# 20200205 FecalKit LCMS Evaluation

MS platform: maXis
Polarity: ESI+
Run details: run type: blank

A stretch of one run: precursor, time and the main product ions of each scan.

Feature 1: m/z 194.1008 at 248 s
194.099[100]
192.054[7]
188.950[4]
183.083[4]
176.991[5]
174.899[7]
171.933[4]
170.955[5]
170.927[6]
163.025[4]
151.908[5]
148.988[5]
148.032[6]
147.054[5]
135.018[32]
130.974[7]
113.915[7]
110.917[7]
109.074[6]
108.938[10]
106.976[6]
99.958[6]
91.045[3]
76.938[6]

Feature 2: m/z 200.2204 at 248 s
200.219[100]
194.896[9]
187.128[7]
181.960[8]
181.026[6]
169.908[8]
158.939[10]
155.944[4]
143.986[6]
140.938[8]
140.007[9]
138.979[6]
129.998[8]
117.926[7]
116.949[4]
116.117[13]
84.928[5]
83.052[6]

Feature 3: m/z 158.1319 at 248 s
158.134[100]
141.932[7]
139.089[6]
135.939[7]
133.939[5]
131.029[9]
126.021[7]
125.040[8]
123.011[10]
117.929[6]
116.973[8]
116.948[10]
115.933[6]
113.940[5]
111.055[8]
106.964[10]
99.015[8]
88.046[6]
76.894[7]

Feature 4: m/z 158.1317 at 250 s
158.132[100]
148.051[1]
146.937[1]
143.098[1]
139.086[1]
139.050[2]
138.016[1]
133.943[1]
130.977[1]
129.952[1]
126.926[1]
117.927[2]
115.928[2]
112.001[1]
106.962[2]
102.062[13]

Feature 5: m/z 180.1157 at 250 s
180.117[100]
166.956[8]
164.869[8]
158.956[15]
138.989[9]
137.978[11]
137.958[10]
135.938[11]
125.033[15]
124.021[15]
123.013[10]
122.926[6]
120.963[6]
120.925[11]
116.971[9]
83.017[10]

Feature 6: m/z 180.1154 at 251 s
180.114[100]
168.902[5]
167.042[11]
163.953[10]
162.905[7]
157.957[7]
157.060[9]
155.965[7]
146.957[10]
137.053[6]
137.006[10]
129.928[7]
123.052[8]
109.034[7]
105.936[9]

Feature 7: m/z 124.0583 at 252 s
124.061[100]
113.934[3]
112.964[2]
111.987[4]
109.919[3]
97.037[3]
95.055[2]
90.916[3]
87.991[4]
84.925[3]
78.003[2]

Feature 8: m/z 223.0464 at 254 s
223.047[82]
208.995[18]
208.014[20]
207.017[100]
205.066[7]
203.928[7]
199.979[13]
198.952[10]
197.922[7]
195.004[10]
194.971[7]
192.976[8]
191.982[8]
190.984[29]
189.000[7]
185.028[7]
181.962[9]
181.078[8]
181.032[9]
180.946[6]
178.055[7]
177.932[10]
176.957[6]
170.994[9]
168.950[7]
162.949[10]
162.913[7]
159.949[6]
152.926[6]
142.950[9]
141.931[16]
132.990[13]
112.969[11]
109.038[7]
101.920[11]
89.032[6]

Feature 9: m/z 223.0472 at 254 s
223.050[100]
214.893[3]
210.002[4]
208.991[12]
208.020[17]
207.014[68]
201.955[3]
201.023[4]
198.920[6]
197.011[6]
195.001[5]
190.981[18]
181.079[5]
180.006[5]
172.100[4]
165.066[5]
162.905[3]
151.883[4]
149.003[3]
148.945[5]
144.991[3]
140.941[4]
140.924[4]
137.034[3]
136.874[5]
135.017[4]
130.974[3]
115.008[4]
111.052[4]
105.041[4]
105.007[4]
102.942[3]
84.932[4]

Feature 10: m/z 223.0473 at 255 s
223.047[75]
213.081[7]
212.961[6]
210.995[6]
209.994[5]
209.010[18]
208.993[17]
208.014[22]
207.016[100]
206.954[7]
199.948[6]
199.046[9]
190.980[34]
188.941[5]
181.978[7]
181.938[3]
179.020[7]
176.959[7]
176.944[4]
162.901[7]
161.165[4]
160.964[7]
159.946[6]
155.939[9]
145.044[7]
136.981[6]
134.916[13]
97.035[8]
85.033[7]
84.927[8]
82.948[6]

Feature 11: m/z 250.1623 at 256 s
250.163[100]
234.837[6]
223.036[7]
209.050[8]
208.041[6]
204.987[8]
198.907[7]
193.035[8]
189.064[8]
186.961[6]
184.934[4]
181.064[8]
167.087[9]
166.962[6]
166.933[7]
163.053[5]
135.983[8]
129.030[5]
118.012[6]
113.956[9]
110.952[6]
102.941[5]

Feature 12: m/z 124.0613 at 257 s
124.061[100]
121.011[5]
113.937[6]
112.135[4]
83.031[3]

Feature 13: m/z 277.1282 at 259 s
277.125[100]
267.002[6]
258.008[9]
242.895[9]
241.857[11]
234.928[10]
232.834[10]
230.877[10]
229.977[14]
212.862[13]
198.931[12]
198.889[10]
196.900[9]
196.836[7]
191.039[10]
152.930[6]
144.160[9]
99.959[13]
80.915[8]

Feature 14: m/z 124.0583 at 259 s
124.061[100]
113.939[12]
99.920[14]
84.932[11]

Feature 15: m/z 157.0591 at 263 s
147.008[37]
139.086[29]
132.953[37]
129.042[39]
116.947[31]
115.930[97]
113.953[21]
111.091[35]
111.048[30]
102.062[100]
98.005[24]
76.894[29]

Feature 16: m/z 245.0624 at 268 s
245.063[100]
241.895[7]
234.007[9]
228.046[9]
227.158[6]
226.890[7]
222.880[7]
221.017[6]
217.958[9]
213.131[10]
210.929[11]
204.857[7]
204.081[5]
203.008[8]
197.017[6]
195.933[10]
187.040[9]
182.103[6]
168.834[10]
161.059[8]
158.904[8]
157.970[12]
150.988[12]
148.040[10]
133.988[8]
130.978[7]
128.920[7]
125.000[9]
124.061[50]
115.009[10]
109.074[8]
84.928[11]

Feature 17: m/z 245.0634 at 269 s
245.060[100]
240.896[7]
230.945[8]
229.110[8]
224.033[10]
222.886[9]
219.079[7]
210.997[7]
210.015[8]
206.915[10]
204.871[6]
200.908[3]
196.965[8]
179.972[8]
177.072[7]
175.964[10]
158.991[5]
138.982[7]
124.061[31]
122.994[7]
114.922[6]
110.071[10]
83.897[10]

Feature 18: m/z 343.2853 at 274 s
343.285[12]
341.296[3]
341.138[5]
326.201[5]
325.246[5]
242.223[5]
241.220[24]
240.218[100]
184.925[5]
183.155[4]
162.900[3]
138.978[9]
127.048[3]

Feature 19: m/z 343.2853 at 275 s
329.207[5]
329.001[6]
327.257[4]
325.246[13]
319.969[4]
309.098[4]
302.781[5]
297.838[4]
284.896[4]
276.867[6]
274.929[9]
265.067[4]
262.068[4]
261.004[4]
250.912[4]
241.221[25]
240.216[100]
239.040[5]
234.933[4]
214.910[3]
214.031[5]
212.921[5]
187.921[5]
183.150[4]
177.998[3]
173.027[4]
163.060[5]
137.034[4]
136.895[4]
123.088[5]
109.075[4]
94.985[5]
91.922[4]
83.056[5]
76.973[18]

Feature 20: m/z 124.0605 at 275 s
124.062[100]
113.936[8]
109.915[5]
105.972[6]

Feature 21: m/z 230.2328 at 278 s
230.233[100]
228.060[10]
213.223[7]
211.965[5]
211.108[5]
209.047[9]
206.910[4]
199.098[7]
193.092[3]
192.896[6]
186.973[9]
184.922[6]
176.023[10]
174.876[8]
173.037[8]
168.019[7]
167.936[6]
161.083[4]
149.111[6]
148.987[4]
143.971[6]
135.057[5]
124.974[6]
122.077[7]
115.008[7]
105.044[7]

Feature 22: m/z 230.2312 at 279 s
230.231[100]
227.034[4]
216.894[3]
215.042[4]
212.218[9]
212.015[6]
209.056[3]
203.976[9]
198.929[6]
197.942[5]
171.079[7]
170.069[4]
160.941[4]
144.866[6]
140.993[6]
130.977[6]
127.049[7]
123.091[4]
99.960[11]
95.019[5]
84.930[4]
76.893[6]

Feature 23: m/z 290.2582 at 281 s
290.256[100]
288.003[3]
277.926[4]
275.045[4]
273.951[4]
271.151[4]
268.962[4]
260.940[5]
259.940[4]
254.023[3]
246.991[4]
246.881[5]
244.237[4]
242.233[15]
239.030[6]
237.070[7]
234.118[3]
230.972[5]
221.061[4]
216.999[4]
212.956[3]
210.822[4]
198.212[4]
196.885[3]
187.884[4]
179.014[4]
174.941[5]
166.052[5]
157.965[4]
157.001[3]
156.975[5]
144.998[5]
122.055[9]
107.061[3]
90.946[4]
84.929[5]

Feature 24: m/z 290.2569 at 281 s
290.257[100]
253.215[4]
252.934[5]
250.991[5]
250.932[6]
249.935[4]
249.135[4]
245.957[3]
242.230[18]
226.179[7]
220.916[3]
211.837[4]
208.929[4]
206.962[4]
206.904[2]
201.069[3]
182.860[4]
180.909[4]
180.865[6]
180.017[5]
173.007[4]
167.150[2]
164.905[3]
156.007[7]
138.981[5]
136.908[4]
128.984[5]
121.929[3]
101.032[3]
98.066[4]
90.946[2]
86.031[5]

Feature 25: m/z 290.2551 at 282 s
290.257[100]
288.247[7]
284.002[4]
276.864[4]
273.135[5]
256.916[5]
256.876[4]
244.931[5]
244.075[5]
243.096[4]
242.230[10]
237.123[4]
232.072[4]
220.917[5]
220.006[4]
214.904[4]
211.967[6]
208.926[6]
206.122[6]
189.022[4]
185.047[4]
178.917[5]
177.043[5]
176.878[5]
174.937[4]
160.939[8]
154.977[4]
154.908[5]
136.896[4]
132.942[4]
122.056[4]
112.893[5]
101.032[4]
84.930[4]
82.975[4]
80.915[4]

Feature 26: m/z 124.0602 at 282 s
124.061[100]
120.964[5]
113.935[2]
106.000[2]
90.919[3]
84.928[3]

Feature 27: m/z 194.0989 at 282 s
194.097[100]
176.017[7]
166.997[7]
161.988[9]
153.914[4]
152.934[8]
135.977[9]
135.090[7]
135.019[22]
134.979[4]
133.945[8]
121.037[5]
117.925[8]
108.931[5]
99.959[6]

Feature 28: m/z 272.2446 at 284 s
272.242[47]
256.249[14]
254.238[100]
254.054[21]
246.903[18]
241.983[17]
239.094[17]
234.936[17]
227.212[22]
206.877[19]
204.953[17]
198.059[14]
190.908[14]
186.904[14]
165.928[27]
156.039[26]
155.082[23]
149.071[19]
138.020[22]
137.069[22]
132.905[18]
131.030[18]
130.970[22]
116.057[17]

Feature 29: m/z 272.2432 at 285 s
272.242[100]
255.237[14]
254.850[11]
254.235[96]
233.099[16]
228.109[9]
226.970[8]
225.213[13]
216.888[10]
213.002[12]
212.901[5]
196.879[9]
184.881[14]
178.871[12]
173.111[10]
172.904[10]
166.056[10]
162.981[7]
157.023[11]
155.889[13]
106.061[10]
100.047[12]
88.044[10]
86.033[11]

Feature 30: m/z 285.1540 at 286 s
285.158[100]
281.926[15]
280.922[18]
268.183[13]
262.916[12]
261.871[9]
261.001[13]
257.936[13]
255.145[17]
248.896[11]
245.878[15]
236.954[11]
234.890[11]
232.872[10]
232.049[19]
227.073[14]
226.888[12]
223.151[11]
223.049[11]
222.917[10]
221.187[11]
219.932[12]
219.124[17]
216.910[16]
210.846[9]
202.782[9]
198.910[11]
191.051[22]
176.984[14]
170.839[9]
166.943[12]
150.990[9]
135.058[13]
130.861[8]
111.050[15]
85.034[10]
